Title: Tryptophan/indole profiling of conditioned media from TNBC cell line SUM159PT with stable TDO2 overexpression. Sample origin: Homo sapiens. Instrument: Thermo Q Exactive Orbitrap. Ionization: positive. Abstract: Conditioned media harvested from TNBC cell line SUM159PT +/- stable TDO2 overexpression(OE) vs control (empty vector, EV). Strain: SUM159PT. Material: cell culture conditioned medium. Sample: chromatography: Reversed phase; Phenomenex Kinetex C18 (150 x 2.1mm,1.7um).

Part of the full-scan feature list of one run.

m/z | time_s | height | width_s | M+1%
445.313 | 137 | 5.3e3 | 2 | -
866.540 | 137 | 4.6e3 | 13 | -
84.508 | 137 | 3.3e3 | 4 | -
190.957 | 137 | 3.0e3 | 16 | -
824.542 | 137 | 2.5e3 | 6 | -
101.071 | 138 | 1.8e5 | 4 | -
80.948 | 138 | 7.6e4 | 9 | -
357.261 | 138 | 9.7e3 | 3 | -
401.287 | 138 | 6.7e3 | 2 | -
258.243 | 138 | 6.2e3 | 4 | -
396.332 | 138 | 2.6e3 | 2 | -
313.235 | 138 | 2.4e4 | 2 | -
291.253 | 138 | 6.4e3 | 2 | -
371.182 | 138 | 5.3e3 | 2 | -
336.310 | 138 | 3.3e3 | 2 | -
270.977 | 138 | 2.8e3 | 9 | -
140.082 | 139 | 2.2e4 | 2 | -
179.093 | 139 | 9.6e3 | 3 | -
269.208 | 139 | 8.5e3 | 2 | -
156.042 | 139 | 3.9e3 | 4 | -
104.107 | 139 | 1.8e4 | 7 | -
83.058 | 139 | 7.2e3 | 9 | -
283.263 | 139 | 7.1e3 | 2 | -
122.924 | 139 | 2.5e3 | 5 | -
90.977 | 140 | 6.3e4 | 3 | -
272.258 | 140 | 3.0e3 | 4 | -
299.258 | 140 | 2.7e3 | 4 | -
312.326 | 140 | 6.9e3 | 4 | 22
83.064 | 140 | 5.7e3 | 2 | -
274.873 | 140 | 2.6e3 | 5 | -
105.039 | 140 | 2.6e3 | 14 | -
74.096 | 141 | 5.1e4 | 7 | -
103.955 | 141 | 5.0e3 | 14 | -
338.341 | 141 | 4.6e5 | 4 | 23
84.508 | 141 | 3.5e3 | 3 | -
399.027 | 141 | 2.9e3 | 9 | -
399.214 | 141 | 2.9e3 | 4 | -
798.540 | 141 | 2.7e3 | 5 | -
363.250 | 142 | 2.6e3 | 2 | -
419.276 | 143 | 7.6e3 | 2 | -
375.250 | 143 | 7.1e3 | 3 | -
214.216 | 143 | 6.9e3 | 2 | -
218.920 | 143 | 6.4e3 | 17 | -
553.389 | 143 | 5.1e3 | 3 | -
87.398 | 143 | 4.5e3 | 3 | -
850.554 | 143 | 4.1e3 | 4 | -
531.407 | 143 | 4.0e3 | 5 | -
876.569 | 143 | 3.4e3 | 18 | -
791.539 | 143 | 3.2e3 | 7 | -
783.069 | 143 | 2.4e3 | 6 | -
84.057 | 143 | 7.9e3 | 3 | -
179.093 | 144 | 7.8e3 | 3 | -
104.107 | 144 | 2.4e4 | 2 | -
371.277 | 144 | 4.7e3 | 3 | -
415.302 | 144 | 3.7e3 | 2 | -
327.250 | 145 | 1.4e4 | 3 | -
322.295 | 145 | 3.8e3 | 3 | -
305.268 | 145 | 2.9e3 | 2 | -
283.224 | 145 | 7.3e3 | 3 | -
81.617 | 145 | 3.3e3 | 6 | -
87.398 | 145 | 2.7e3 | 5 | -
311.219 | 146 | 7.3e3 | 2 | -
228.232 | 146 | 7.0e3 | 3 | -
80.948 | 146 | 1.1e5 | 10 | -
90.977 | 146 | 7.8e4 | 8 | -
74.096 | 146 | 6.8e4 | 6 | -
84.057 | 146 | 1.1e4 | 5 | -
80.049 | 146 | 5.0e3 | 12 | -
244.960 | 146 | 2.5e3 | 3 | -
89.069 | 147 | 5.9e4 | 3 | -
148.935 | 147 | 7.6e3 | 5 | -
103.955 | 147 | 4.7e3 | 11 | -
281.258 | 147 | 4.6e3 | 4 | -
122.924 | 147 | 4.1e3 | 4 | -
79.990 | 147 | 3.5e3 | 3 | -
294.939 | 147 | 2.8e3 | 13 | -
104.107 | 148 | 1.9e4 | 4 | -
103.050 | 148 | 5.9e3 | 30 | -
132.102 | 148 | 4.3e3 | 5 | -
106.039 | 148 | 3.9e3 | 4 | -
206.894 | 148 | 3.8e3 | 13 | -
86.096 | 148 | 2.9e3 | 4 | -
94.065 | 148 | 2.8e3 | 4 | -
315.229 | 148 | 2.6e3 | 5 | -
880.504 | 148 | 2.6e3 | 14 | -
556.442 | 148 | 5.2e3 | 3 | -
468.389 | 149 | 1.8e4 | 3 | 35
473.344 | 149 | 1.5e4 | 3 | 36
512.415 | 149 | 1.1e4 | 3 | 28
517.371 | 149 | 4.5e3 | 3 | -
451.362 | 149 | 4.0e3 | 4 | -
452.394 | 149 | 3.7e3 | 3 | -
496.420 | 149 | 2.7e3 | 4 | -
84.058 | 149 | 7.8e3 | 3 | -
407.336 | 149 | 5.3e3 | 3 | -
429.318 | 150 | 3.2e4 | 3 | 26
81.617 | 150 | 2.6e3 | 3 | -
385.292 | 150 | 2.9e4 | 3 | 23
380.337 | 150 | 2.0e4 | 3 | 15
424.363 | 150 | 1.8e4 | 3 | 20
363.310 | 150 | 9.6e3 | 4 | 24
336.311 | 150 | 5.8e3 | 5 | -
408.368 | 150 | 5.2e3 | 5 | 33
341.266 | 151 | 2.2e4 | 5 | 19
151.096 | 151 | 3.1e3 | 3 | -
74.096 | 151 | 5.4e4 | 2 | -
261.088 | 151 | 4.5e3 | 10 | -
87.398 | 151 | 4.3e3 | 5 | -
84.508 | 151 | 4.1e3 | 5 | -
798.540 | 151 | 3.5e3 | 3 | -
834.597 | 151 | 2.9e3 | 26 | -
364.342 | 151 | 2.9e3 | 4 | -
104.107 | 152 | 2.5e4 | 2 | -
105.042 | 152 | 4.4e5 | 16 | -
101.071 | 152 | 2.8e5 | 20 | -
89.068 | 152 | 7.1e4 | 6 | -
90.977 | 152 | 6.8e4 | 10 | -
239.106 | 152 | 1.9e4 | 13 | -
123.971 | 152 | 1.4e4 | 3 | -
138.906 | 152 | 8.6e3 | 5 | -
139.050 | 152 | 4.8e3 | 27 | -
336.326 | 152 | 4.2e3 | 4 | -
163.001 | 152 | 4.1e3 | 2 | -
130.533 | 152 | 3.9e3 | 11 | -
179.933 | 152 | 3.9e3 | 2 | -
181.930 | 152 | 3.2e3 | 4 | -
130.095 | 152 | 2.7e3 | 4 | -
319.284 | 153 | 5.9e3 | 3 | -
89.068 | 155 | 4.5e4 | 4 | -
297.240 | 155 | 8.7e3 | 3 | -
352.321 | 155 | 8.1e3 | 4 | 22
275.258 | 155 | 5.8e3 | 4 | -
374.303 | 155 | 4.5e3 | 3 | -
228.232 | 155 | 4.1e3 | 4 | -
831.498 | 155 | 3.6e3 | 15 | -
786.600 | 156 | 9.6e4 | 23 | -
761.588 | 156 | 3.8e4 | 19 | 46
808.582 | 156 | 3.5e4 | 9 | 49
856.511 | 156 | 2.6e4 | 17 | 53
758.569 | 156 | 1.9e4 | 19 | 48
833.515 | 156 | 1.3e4 | 13 | 64
757.554 | 156 | 1.2e4 | 10 | -
808.512 | 156 | 1.2e4 | 29 | 47
878.493 | 156 | 1.0e4 | 11 | -
744.553 | 156 | 6.9e3 | 11 | -
780.550 | 156 | 6.6e3 | 5 | -
87.398 | 156 | 4.6e3 | 6 | -
733.556 | 156 | 4.3e3 | 3 | -
84.508 | 156 | 4.2e3 | 4 | -
866.541 | 156 | 3.8e3 | 5 | -
813.619 | 156 | 3.7e3 | 5 | -
754.535 | 156 | 3.7e3 | 5 | -
399.358 | 156 | 3.7e3 | 4 | -
81.617 | 156 | 3.5e3 | 6 | -
718.538 | 156 | 3.5e3 | 5 | -
814.509 | 156 | 2.9e3 | 6 | -
814.686 | 156 | 2.8e3 | 15 | -
614.484 | 156 | 2.6e3 | 4 | -
570.457 | 157 | 5.2e3 | 4 | -
103.955 | 157 | 4.4e3 | 5 | -
575.412 | 157 | 3.1e3 | 3 | -
804.550 | 157 | 2.7e3 | 6 | -
74.096 | 157 | 4.7e4 | 2 | -
526.431 | 157 | 6.8e3 | 4 | 34
531.386 | 157 | 4.1e3 | 4 | 45
701.559 | 157 | 2.4e3 | 34 | -
104.107 | 158 | 1.9e4 | 5 | -
438.379 | 158 | 1.9e4 | 4 | -
482.405 | 158 | 1.5e4 | 3 | 29
487.360 | 158 | 1.0e4 | 4 | 27
510.436 | 158 | 3.2e3 | 4 | -
810.522 | 158 | 3.1e3 | 14 | -
443.334 | 159 | 3.3e4 | 4 | 34
399.308 | 159 | 3.0e4 | 4 | 22
394.352 | 159 | 2.1e4 | 4 | -
377.326 | 159 | 1.5e4 | 4 | -
421.352 | 159 | 4.8e3 | 4 | -
112.087 | 159 | 4.5e3 | 5 | -
195.123 | 159 | 4.1e3 | 4 | -
422.383 | 159 | 7.1e3 | 4 | 29
465.378 | 159 | 2.5e3 | 4 | -
311.255 | 160 | 5.4e3 | 5 | -
139.050 | 160 | 4.7e3 | 8 | -
378.357 | 161 | 5.4e3 | 4 | -
395.356 | 161 | 5.2e3 | 4 | -
87.398 | 161 | 4.2e3 | 5 | -
178.991 | 161 | 3.2e3 | 13 | -
355.282 | 161 | 4.7e4 | 4 | 22
350.326 | 161 | 1.3e4 | 4 | 22
151.096 | 161 | 5.1e3 | 4 | -
813.682 | 161 | 4.8e3 | 17 | -
333.300 | 161 | 4.2e3 | 4 | -
357.147 | 163 | 2.7e3 | 8 | -
223.988 | 163 | 2.5e4 | 32 | -
104.107 | 163 | 2.2e4 | 2 | -
84.057 | 163 | 1.1e4 | 6 | -
73.028 | 163 | 2.9e3 | 9 | -
784.583 | 164 | 1.7e4 | 19 | 44
841.528 | 164 | 3.6e3 | 6 | 41
867.544 | 164 | 2.8e3 | 13 | 85
